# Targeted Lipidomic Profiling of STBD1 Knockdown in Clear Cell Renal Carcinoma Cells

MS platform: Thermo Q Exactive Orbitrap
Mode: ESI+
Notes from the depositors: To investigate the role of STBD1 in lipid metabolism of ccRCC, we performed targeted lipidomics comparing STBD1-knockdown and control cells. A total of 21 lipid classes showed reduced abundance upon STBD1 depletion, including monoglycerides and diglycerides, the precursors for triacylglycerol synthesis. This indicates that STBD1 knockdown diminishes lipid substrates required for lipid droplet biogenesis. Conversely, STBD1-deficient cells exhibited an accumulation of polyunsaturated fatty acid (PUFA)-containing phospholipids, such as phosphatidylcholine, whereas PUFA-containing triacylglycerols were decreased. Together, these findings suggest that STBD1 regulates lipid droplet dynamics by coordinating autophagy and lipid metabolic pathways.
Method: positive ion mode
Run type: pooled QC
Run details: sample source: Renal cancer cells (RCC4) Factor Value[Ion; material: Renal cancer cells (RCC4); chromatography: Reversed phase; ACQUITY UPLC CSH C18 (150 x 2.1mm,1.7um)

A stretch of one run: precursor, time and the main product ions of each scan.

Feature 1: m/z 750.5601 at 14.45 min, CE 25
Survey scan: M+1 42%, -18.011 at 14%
# Dominant (>50%)
88.113
# Trace (<5%)
86.014 106.031 304.839

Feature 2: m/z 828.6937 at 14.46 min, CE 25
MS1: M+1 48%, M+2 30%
# Dominant (>50%)
509.454 81.071 95.086 523.472
# Major (20-50%)
397.291 184.074 83.086 109.101 269.782 514.311

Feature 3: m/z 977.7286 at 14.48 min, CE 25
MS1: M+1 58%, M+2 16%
# Dominant (>50%)
461.358 377.267 547.372 184.073 631.458 706.559 425.179 339.283 195.100 170.143
# Major (20-50%)
178.020 281.098 402.123 249.087

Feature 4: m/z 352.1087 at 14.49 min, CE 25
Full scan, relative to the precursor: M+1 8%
# Dominant (>50%)
102.128
# Trace (<5%)
106.866 275.091

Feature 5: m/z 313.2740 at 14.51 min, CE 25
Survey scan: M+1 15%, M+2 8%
# Dominant (>50%)
313.273 81.071 165.127 293.719
# Major (20-50%)
95.086

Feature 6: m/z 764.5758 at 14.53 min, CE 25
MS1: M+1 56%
# Dominant (>50%)
102.128

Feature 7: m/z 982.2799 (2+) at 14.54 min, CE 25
# Dominant (>50%)
299.062 239.094
# Major (20-50%)
355.070 225.043 167.056 359.028 97.481 603.536 356.071 429.087 300.062 357.068 221.085 430.090
# Minor (5-20%)
431.088 1826.359 360.028 240.098 361.030 851.361 301.058 134.681 280.297 342.017 136.184 302.996 409.017 76.750 271.828 130.525

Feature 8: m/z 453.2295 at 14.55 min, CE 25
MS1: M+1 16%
# Dominant (>50%)
102.128

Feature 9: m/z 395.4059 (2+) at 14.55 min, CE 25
# Dominant (>50%)
395.405 386.892
# Major (20-50%)
387.394
# Minor (5-20%)
97.480 337.849 732.745
# Trace (<5%)
97.487 123.092 338.353

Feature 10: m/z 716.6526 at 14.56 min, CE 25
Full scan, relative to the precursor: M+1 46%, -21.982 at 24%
# Dominant (>50%)
716.652
# Trace (<5%)
338.392 273.970 152.115

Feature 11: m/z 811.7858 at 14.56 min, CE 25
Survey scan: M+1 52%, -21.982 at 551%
# Dominant (>50%)
811.785
# Trace (<5%)
258.036 184.073 288.924 335.270 773.669 666.068 196.251

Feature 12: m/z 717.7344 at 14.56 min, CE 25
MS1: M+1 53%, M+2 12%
# Dominant (>50%)
593.635 125.108
# Minor (5-20%)
674.690 84.082 543.841 515.998 621.881
# Trace (<5%)
709.513 205.042 406.914 139.972

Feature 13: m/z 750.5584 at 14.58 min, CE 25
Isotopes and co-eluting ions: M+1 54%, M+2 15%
# Dominant (>50%)
88.113
# Trace (<5%)
690.850 440.111

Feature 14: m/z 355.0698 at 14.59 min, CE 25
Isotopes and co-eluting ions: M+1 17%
# Dominant (>50%)
355.070 285.010 91.058
# Minor (5-20%)
109.102 114.074 181.914

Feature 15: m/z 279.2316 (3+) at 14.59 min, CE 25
# Dominant (>50%)
80.949 279.232
# Major (20-50%)
95.086
# Minor (5-20%)
149.024 121.101 109.102 261.221 81.071 243.211 97.481 141.128 90.977 93.071 210.905 135.117 147.117 498.625 524.046 133.101 107.086 83.803

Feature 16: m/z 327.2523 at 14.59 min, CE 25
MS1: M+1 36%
# Dominant (>50%)
127.112 327.252 89.060
# Major (20-50%)
83.086 95.086 80.949 86.942 81.070 119.924 109.101 203.180

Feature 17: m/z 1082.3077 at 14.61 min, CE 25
# Dominant (>50%)
274.186 908.508 348.845 610.665 175.138 269.057 103.963 285.010

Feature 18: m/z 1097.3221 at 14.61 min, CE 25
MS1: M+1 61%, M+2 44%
# Dominant (>50%)
97.480
# Minor (5-20%)
278.921 239.473 145.943 232.638 354.001 95.773 121.559

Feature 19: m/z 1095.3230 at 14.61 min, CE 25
# Dominant (>50%)
610.154 606.413 288.326 436.407 246.954

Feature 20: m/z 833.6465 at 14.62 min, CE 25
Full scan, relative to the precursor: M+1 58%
# Dominant (>50%)
184.073 661.503 603.457
# Major (20-50%)
355.072 419.315 300.061 531.437 356.072 617.470 229.963 91.058 295.115
# Minor (5-20%)
299.064 239.094 804.900 318.709 103.027 153.051 515.475 177.126 199.017 105.939

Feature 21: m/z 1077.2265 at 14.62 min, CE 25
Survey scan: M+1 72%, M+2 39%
# Dominant (>50%)
1077.214
# Major (20-50%)
229.984 991.450 173.957 551.202 448.651

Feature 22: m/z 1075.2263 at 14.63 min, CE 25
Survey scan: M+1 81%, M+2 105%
# Dominant (>50%)
1075.219
# Major (20-50%)
712.245 725.920 689.632 445.217 397.152

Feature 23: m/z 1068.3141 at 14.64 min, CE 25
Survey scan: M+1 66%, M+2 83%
# Dominant (>50%)
355.070 299.063 239.096 952.823 359.027

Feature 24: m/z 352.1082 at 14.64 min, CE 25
# Dominant (>50%)
102.128
# Minor (5-20%)
113.087 156.929

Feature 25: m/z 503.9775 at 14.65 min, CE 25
# Dominant (>50%)
140.143
# Minor (5-20%)
487.301 490.925 409.315 115.001 77.059

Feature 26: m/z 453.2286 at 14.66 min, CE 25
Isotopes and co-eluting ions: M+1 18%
# Dominant (>50%)
102.128

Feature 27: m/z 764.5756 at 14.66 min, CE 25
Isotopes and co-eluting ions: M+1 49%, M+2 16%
# Dominant (>50%)
102.128

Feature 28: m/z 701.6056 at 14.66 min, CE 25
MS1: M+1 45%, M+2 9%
# Dominant (>50%)
701.606
# Minor (5-20%)
77.956
# Trace (<5%)
436.483

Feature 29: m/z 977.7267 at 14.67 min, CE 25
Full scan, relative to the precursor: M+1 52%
# Dominant (>50%)
631.452 184.074 461.360
# Major (20-50%)
265.141 505.348 181.047 253.069 195.099 547.360 489.354 938.370 900.767 762.089 603.443 483.154 860.029 286.093 92.078 554.890 276.089 117.889

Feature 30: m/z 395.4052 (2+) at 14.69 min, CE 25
# Dominant (>50%)
386.892 395.405
# Major (20-50%)
387.394
# Minor (5-20%)
337.849 97.485
# Trace (<5%)
732.739 123.092 522.598 358.362 97.478

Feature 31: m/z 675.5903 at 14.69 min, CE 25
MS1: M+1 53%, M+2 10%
# Dominant (>50%)
675.590
# Minor (5-20%)
75.066
# Trace (<5%)
410.155 254.993

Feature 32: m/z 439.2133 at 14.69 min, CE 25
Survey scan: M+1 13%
# Dominant (>50%)
102.128
# Major (20-50%)
88.113
# Minor (5-20%)
288.802
# Trace (<5%)
109.052

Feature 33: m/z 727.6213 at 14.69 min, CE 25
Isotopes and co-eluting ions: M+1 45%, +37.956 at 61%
# Dominant (>50%)
727.621
# Trace (<5%)
268.093 219.053 158.854

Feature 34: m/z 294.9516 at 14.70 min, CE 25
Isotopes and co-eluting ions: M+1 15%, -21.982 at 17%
# Dominant (>50%)
294.952
# Major (20-50%)
164.921 277.217 88.997

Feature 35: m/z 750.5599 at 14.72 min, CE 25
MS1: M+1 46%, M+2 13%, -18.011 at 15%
# Dominant (>50%)
88.113
# Trace (<5%)
216.924 338.695

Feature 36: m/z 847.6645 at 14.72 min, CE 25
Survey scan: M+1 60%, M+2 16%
# Dominant (>50%)
675.509 184.073 801.656
# Major (20-50%)
703.538 491.334 286.794 566.146

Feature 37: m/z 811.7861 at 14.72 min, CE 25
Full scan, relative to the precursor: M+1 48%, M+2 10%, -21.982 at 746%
# Dominant (>50%)
811.786
# Trace (<5%)
184.074 182.135 80.913 146.982 223.111

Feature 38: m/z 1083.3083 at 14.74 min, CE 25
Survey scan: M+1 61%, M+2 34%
# Dominant (>50%)
500.481 167.040 190.084 954.883 639.898 319.910 144.847 608.865 107.973 100.915

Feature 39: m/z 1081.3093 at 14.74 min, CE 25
# Dominant (>50%)
1071.306 599.831 446.370 302.826 347.374 85.870 544.478

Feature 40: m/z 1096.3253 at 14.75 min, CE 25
# Dominant (>50%)
1059.323 356.809 507.019 228.128 281.726
